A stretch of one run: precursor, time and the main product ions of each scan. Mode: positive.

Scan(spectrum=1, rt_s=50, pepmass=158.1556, peaks=[(97.0148, 280), (102.0923, 247), (106.9885, 172), (116.9722, 172), (128.9520, 398), (130.0038, 108), (135.9501, 229), (139.9614, 190), (158.1533, 1000)])

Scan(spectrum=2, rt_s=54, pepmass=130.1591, peaks=[(88.9594, 136), (114.9725, 118), (117.9437, 146), (130.1563, 1000)])

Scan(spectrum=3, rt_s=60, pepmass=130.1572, peaks=[(96.0050, 104), (96.9677, 46), (110.1513, 60), (130.1584, 1000)])

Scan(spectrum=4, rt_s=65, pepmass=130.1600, peaks=[(84.9592, 99), (88.9520, 105), (104.0134, 65), (130.1570, 1000)])

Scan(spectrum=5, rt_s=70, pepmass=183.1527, peaks=[(72.9406, 107), (90.9449, 107), (97.9708, 362), (99.9483, 49), (100.9305, 102), (113.9613, 395), (115.9766, 86), (125.9624, 75), (141.9594, 847), (147.0818, 104), (159.9693, 1000)])

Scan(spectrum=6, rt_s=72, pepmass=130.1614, peaks=[(84.0546, 36), (118.9933, 235), (119.0150, 101), (130.1614, 1000)])

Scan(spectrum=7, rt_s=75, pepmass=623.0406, peaks=[(208.9599, 116), (245.9353, 150), (267.9335, 51), (413.9971, 208), (416.9917, 146), (623.0327, 1000)])

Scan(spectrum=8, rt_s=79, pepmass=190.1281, peaks=[(85.8650, 71), (107.0543, 209), (134.0606, 196), (139.0574, 203), (180.9622, 145), (190.1257, 1000)])

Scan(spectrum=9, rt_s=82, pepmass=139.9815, peaks=[(98.9847, 110), (126.9573, 92), (139.9809, 1000)])

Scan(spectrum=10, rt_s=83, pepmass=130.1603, peaks=[(78.9970, 132), (87.0035, 151), (116.0024, 89), (130.1594, 1000)])

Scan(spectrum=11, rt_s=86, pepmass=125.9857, peaks=[(84.9585, 1000), (102.9698, 200), (125.9892, 121)])

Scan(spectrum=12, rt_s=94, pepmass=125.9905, peaks=[(84.0419, 29), (84.9588, 1000), (101.0264, 121), (102.9719, 119), (115.9402, 75)])

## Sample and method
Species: Rosmarinus officinalis
Acquired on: Maxis II qTOF
Study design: 3D molecular cartography of a rosemary plant, mapping metabolite distribution across plant zones and organs (leaf, stem, flower). Samples were taken from numbered zones of one plant, with solvent blanks included.
Setting: plant zone 2
Method: Maxis II qTOF
Material: stem
Study: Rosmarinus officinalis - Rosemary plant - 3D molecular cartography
